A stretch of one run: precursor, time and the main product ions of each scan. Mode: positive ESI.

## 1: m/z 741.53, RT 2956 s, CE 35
mz: 306.47 rel: 1
mz: 596.44 rel: 1
mz: 597.64 rel: 2
mz: 599.51 rel: 100
mz: 600.50 rel: 36
mz: 601.59 rel: 6
mz: 629.50 rel: 1

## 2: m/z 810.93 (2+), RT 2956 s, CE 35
mz: 666.06 rel: 30
mz: 667.02 rel: 11
mz: 679.88 rel: 46
mz: 680.61 rel: 47
mz: 722.36 rel: 17
mz: 723.32 rel: 12
mz: 727.79 rel: 9
mz: 736.38 rel: 100
mz: 737.15 rel: 82
mz: 738.04 rel: 8
mz: 788.12 rel: 28
mz: 793.52 rel: 8
mz: 1065.52 rel: 15
mz: 1066.60 rel: 9
mz: 1164.60 rel: 37
mz: 1165.52 rel: 16
mz: 1221.49 rel: 10
mz: 1222.68 rel: 8

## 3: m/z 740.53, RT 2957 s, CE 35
mz: 595.66 rel: 3
mz: 596.54 rel: 6
mz: 597.58 rel: 3
mz: 599.49 rel: 100
mz: 600.50 rel: 32
mz: 721.58 rel: 1
mz: 722.43 rel: 2

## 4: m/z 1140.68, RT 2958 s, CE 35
mz: 914.59 rel: 2
mz: 915.79 rel: 1
mz: 982.66 rel: 1
mz: 1010.64 rel: 5
mz: 1011.63 rel: 1
mz: 1012.74 rel: 1
mz: 1053.71 rel: 3
mz: 1054.73 rel: 2
mz: 1081.66 rel: 100
mz: 1082.70 rel: 57
mz: 1083.66 rel: 19
mz: 1084.70 rel: 5
mz: 1111.87 rel: 3
mz: 1112.87 rel: 1
mz: 1121.71 rel: 37
mz: 1122.64 rel: 25
mz: 1123.73 rel: 11
mz: 1124.82 rel: 2

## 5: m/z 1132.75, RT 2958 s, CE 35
mz: 665.43 rel: 3
mz: 1043.44 rel: 5
mz: 1083.61 rel: 1
mz: 1101.49 rel: 100
mz: 1102.39 rel: 1

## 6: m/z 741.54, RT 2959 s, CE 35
mz: 596.23 rel: 1
mz: 597.50 rel: 2
mz: 599.50 rel: 100
mz: 600.50 rel: 36
mz: 601.48 rel: 7
mz: 722.10 rel: 1

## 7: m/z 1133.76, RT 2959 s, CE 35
mz: 665.31 rel: 1
mz: 892.32 rel: 1
mz: 1043.57 rel: 3
mz: 1044.43 rel: 1
mz: 1101.50 rel: 100
mz: 1102.53 rel: 50
mz: 1103.58 rel: 1

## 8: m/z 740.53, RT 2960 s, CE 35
mz: 306.26 rel: 1
mz: 595.48 rel: 4
mz: 596.48 rel: 8
mz: 597.45 rel: 2
mz: 599.48 rel: 100
mz: 600.51 rel: 27
mz: 721.12 rel: 2
mz: 722.31 rel: 3

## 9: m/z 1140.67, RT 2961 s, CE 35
mz: 914.74 rel: 2
mz: 1010.52 rel: 6
mz: 1011.56 rel: 1
mz: 1012.69 rel: 1
mz: 1053.69 rel: 3
mz: 1054.67 rel: 3
mz: 1055.72 rel: 2
mz: 1081.64 rel: 100
mz: 1082.68 rel: 62
mz: 1083.75 rel: 23
mz: 1084.76 rel: 6
mz: 1111.77 rel: 2
mz: 1112.80 rel: 2
mz: 1121.02 rel: 2
mz: 1121.72 rel: 40
mz: 1122.75 rel: 20
mz: 1123.69 rel: 10
mz: 1124.62 rel: 3

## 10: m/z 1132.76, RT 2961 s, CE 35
mz: 665.42 rel: 2
mz: 892.31 rel: 2
mz: 1043.37 rel: 5
mz: 1083.48 rel: 1
mz: 1101.43 rel: 100
mz: 1102.60 rel: 3

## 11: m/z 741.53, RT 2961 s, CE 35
mz: 596.50 rel: 1
mz: 597.53 rel: 4
mz: 599.53 rel: 100
mz: 600.54 rel: 40
mz: 601.62 rel: 6
mz: 723.54 rel: 2

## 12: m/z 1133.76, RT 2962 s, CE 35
mz: 665.49 rel: 2
mz: 892.43 rel: 1
mz: 1043.27 rel: 2
mz: 1044.48 rel: 3
mz: 1083.53 rel: 1
mz: 1084.60 rel: 2
mz: 1100.87 rel: 6
mz: 1101.49 rel: 100
mz: 1102.46 rel: 65

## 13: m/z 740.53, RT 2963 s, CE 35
mz: 306.33 rel: 1
mz: 595.51 rel: 5
mz: 596.45 rel: 7
mz: 597.50 rel: 4
mz: 599.53 rel: 100
mz: 600.52 rel: 36
mz: 721.30 rel: 3
mz: 722.35 rel: 3

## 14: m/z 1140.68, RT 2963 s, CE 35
mz: 879.59 rel: 1
mz: 914.58 rel: 2
mz: 1010.56 rel: 4
mz: 1011.66 rel: 2
mz: 1053.78 rel: 4
mz: 1054.77 rel: 1
mz: 1055.77 rel: 2
mz: 1078.70 rel: 1
mz: 1081.69 rel: 100
mz: 1082.71 rel: 56
mz: 1083.72 rel: 23
mz: 1084.80 rel: 3
mz: 1111.60 rel: 2
mz: 1112.64 rel: 1
mz: 1121.73 rel: 36
mz: 1122.70 rel: 20
mz: 1123.79 rel: 9
mz: 1124.76 rel: 3

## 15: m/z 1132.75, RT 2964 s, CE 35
mz: 665.46 rel: 4
mz: 1043.34 rel: 3
mz: 1101.48 rel: 100
mz: 1102.47 rel: 4

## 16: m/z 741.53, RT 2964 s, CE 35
mz: 597.44 rel: 2
mz: 599.54 rel: 100
mz: 600.50 rel: 39
mz: 601.48 rel: 6
mz: 722.22 rel: 1

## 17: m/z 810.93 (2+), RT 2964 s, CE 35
mz: 439.24 rel: 5
mz: 666.06 rel: 29
mz: 680.10 rel: 100
mz: 681.14 rel: 19
mz: 722.60 rel: 21
mz: 723.58 rel: 8
mz: 727.78 rel: 10
mz: 736.35 rel: 98
mz: 737.10 rel: 95
mz: 788.28 rel: 19
mz: 793.59 rel: 11
mz: 994.59 rel: 8
mz: 1065.61 rel: 13
mz: 1066.62 rel: 9
mz: 1164.64 rel: 33
mz: 1165.66 rel: 16
mz: 1221.65 rel: 15
mz: 1222.56 rel: 11

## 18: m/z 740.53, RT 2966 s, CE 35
mz: 595.53 rel: 4
mz: 596.50 rel: 8
mz: 597.54 rel: 4
mz: 599.47 rel: 100
mz: 600.49 rel: 33
mz: 721.31 rel: 2
mz: 722.19 rel: 4

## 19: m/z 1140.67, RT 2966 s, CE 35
mz: 879.50 rel: 2
mz: 915.66 rel: 1
mz: 1010.51 rel: 4
mz: 1011.65 rel: 2
mz: 1012.76 rel: 1
mz: 1053.59 rel: 5
mz: 1054.77 rel: 3
mz: 1055.63 rel: 1
mz: 1081.67 rel: 100
mz: 1082.69 rel: 64
mz: 1083.65 rel: 21
mz: 1084.61 rel: 7
mz: 1111.75 rel: 3
mz: 1112.86 rel: 1
mz: 1121.68 rel: 49
mz: 1122.65 rel: 25
mz: 1123.67 rel: 9
mz: 1124.69 rel: 3

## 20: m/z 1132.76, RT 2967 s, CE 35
mz: 665.27 rel: 3
mz: 892.46 rel: 3
mz: 1043.31 rel: 4
mz: 1083.65 rel: 3
mz: 1101.49 rel: 100
mz: 1102.49 rel: 3

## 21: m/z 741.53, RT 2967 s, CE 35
mz: 319.30 rel: 1
mz: 597.48 rel: 4
mz: 599.48 rel: 100
mz: 600.52 rel: 37
mz: 601.65 rel: 7

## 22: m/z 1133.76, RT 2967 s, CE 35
mz: 665.34 rel: 1
mz: 666.38 rel: 1
mz: 1043.33 rel: 3
mz: 1044.47 rel: 2
mz: 1083.66 rel: 1
mz: 1101.45 rel: 100
mz: 1102.48 rel: 46

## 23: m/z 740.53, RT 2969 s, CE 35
mz: 595.71 rel: 3
mz: 596.52 rel: 9
mz: 597.60 rel: 3
mz: 599.48 rel: 100
mz: 600.48 rel: 35
mz: 721.15 rel: 2
mz: 722.15 rel: 3

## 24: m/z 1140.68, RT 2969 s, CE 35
mz: 879.57 rel: 1
mz: 914.57 rel: 2
mz: 1010.58 rel: 4
mz: 1011.57 rel: 2
mz: 1012.60 rel: 2
mz: 1053.72 rel: 4
mz: 1054.64 rel: 2
mz: 1055.66 rel: 1
mz: 1081.69 rel: 100
mz: 1082.70 rel: 54
mz: 1083.64 rel: 17
mz: 1084.69 rel: 5
mz: 1111.72 rel: 2
mz: 1112.76 rel: 2
mz: 1121.68 rel: 34
mz: 1122.72 rel: 21
mz: 1123.68 rel: 7
mz: 1124.61 rel: 4

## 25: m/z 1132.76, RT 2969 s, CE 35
mz: 665.48 rel: 2
mz: 892.45 rel: 2
mz: 1043.55 rel: 4
mz: 1083.92 rel: 3
mz: 1101.48 rel: 100
mz: 1102.46 rel: 3

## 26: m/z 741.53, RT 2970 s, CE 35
mz: 596.71 rel: 2
mz: 597.58 rel: 3
mz: 599.47 rel: 100
mz: 600.50 rel: 45
mz: 601.57 rel: 6
mz: 722.11 rel: 2
mz: 723.28 rel: 2

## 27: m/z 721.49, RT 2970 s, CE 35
mz: 227.13 rel: 1
mz: 317.39 rel: 6
mz: 335.33 rel: 1
mz: 337.06 rel: 2
mz: 503.52 rel: 1
mz: 576.84 rel: 1
mz: 595.52 rel: 100
mz: 596.57 rel: 15

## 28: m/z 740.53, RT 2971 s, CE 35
mz: 319.39 rel: 1
mz: 595.48 rel: 3
mz: 596.51 rel: 10
mz: 597.49 rel: 3
mz: 599.50 rel: 100
mz: 600.57 rel: 34
mz: 721.09 rel: 2
mz: 722.30 rel: 3

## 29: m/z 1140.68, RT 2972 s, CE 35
mz: 879.46 rel: 1
mz: 880.43 rel: 1
mz: 1010.59 rel: 3
mz: 1011.63 rel: 4
mz: 1012.70 rel: 1
mz: 1053.56 rel: 4
mz: 1054.80 rel: 2
mz: 1055.77 rel: 2
mz: 1081.64 rel: 100
mz: 1082.68 rel: 54
mz: 1083.66 rel: 23
mz: 1084.76 rel: 6
mz: 1111.72 rel: 4
mz: 1112.78 rel: 3
mz: 1121.68 rel: 39
mz: 1122.71 rel: 22
mz: 1123.74 rel: 9
mz: 1124.92 rel: 3

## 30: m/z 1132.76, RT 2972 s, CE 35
mz: 665.29 rel: 3
mz: 892.40 rel: 2
mz: 1043.53 rel: 3
mz: 1083.86 rel: 1
mz: 1101.46 rel: 100
mz: 1102.51 rel: 2

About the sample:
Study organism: Solanum melongena
Instrument: LTQ-FT (Thermo Fisher Scientific)
Sample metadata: organism: Solanum melongena; tissue: fruit; cultivar: Senryounigou
Study: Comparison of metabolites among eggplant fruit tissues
